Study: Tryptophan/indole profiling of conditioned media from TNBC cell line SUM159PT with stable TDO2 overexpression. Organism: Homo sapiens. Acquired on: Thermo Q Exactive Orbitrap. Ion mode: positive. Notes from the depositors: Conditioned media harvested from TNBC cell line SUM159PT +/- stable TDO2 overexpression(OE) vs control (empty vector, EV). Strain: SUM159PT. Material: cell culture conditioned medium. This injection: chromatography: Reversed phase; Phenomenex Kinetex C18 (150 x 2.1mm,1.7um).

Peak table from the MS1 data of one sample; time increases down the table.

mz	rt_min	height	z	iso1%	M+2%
450.201	2.04	3.3e4	1	19	-
225.196	2.04	2.7e4	1	12	26
331.002	2.04	2.6e4	-	-	-
309.130	2.04	2.3e4	-	-	-
194.154	2.04	1.5e4	-	-	-
331.130	2.04	1.0e4	-	-	-
251.000	2.04	8.4e3	-	-	-
198.185	2.04	6.4e3	-	-	-
467.133	2.04	5.1e3	-	-	-
242.211	2.04	4.6e3	-	-	-
158.154	2.05	5.0e5	1	9	-
209.153	2.05	5.0e4	1	14	-
446.229	2.05	1.7e4	-	-	-
451.319	2.05	1.4e4	-	-	-
199.180	2.05	9.1e3	-	-	-
241.227	2.05	8.5e3	-	-	-
169.159	2.05	4.0e3	-	-	-
110.522	2.05	3.8e3	-	-	-
330.227	2.05	3.0e3	-	-	-
415.211	2.06	5.0e5	1	27	4
432.237	2.06	1.9e5	1	26	-
437.193	2.06	1.5e5	1	28	4
460.269	2.06	4.9e4	1	29	-
332.331	2.06	4.7e4	1	25	-
119.085	2.06	2.8e4	-	-	-
299.149	2.06	1.9e4	-	-	-
135.080	2.06	1.8e4	-	-	-
281.138	2.06	1.6e4	-	-	-
453.167	2.06	1.6e4	-	-	-
402.358	2.06	1.1e4	1	16	-
249.206	2.06	1.1e4	-	-	-
149.023	2.06	7.8e3	-	-	-
81.729	2.06	3.0e3	-	-	-
172.169	2.07	2.5e4	-	-	-
271.188	2.07	1.2e4	-	-	-
184.170	2.07	6.5e3	-	-	-
213.196	2.07	5.3e3	-	-	-
158.963	2.07	3.2e3	-	-	-
201.185	2.08	7.7e3	-	-	-
256.227	2.09	9.9e3	-	-	-
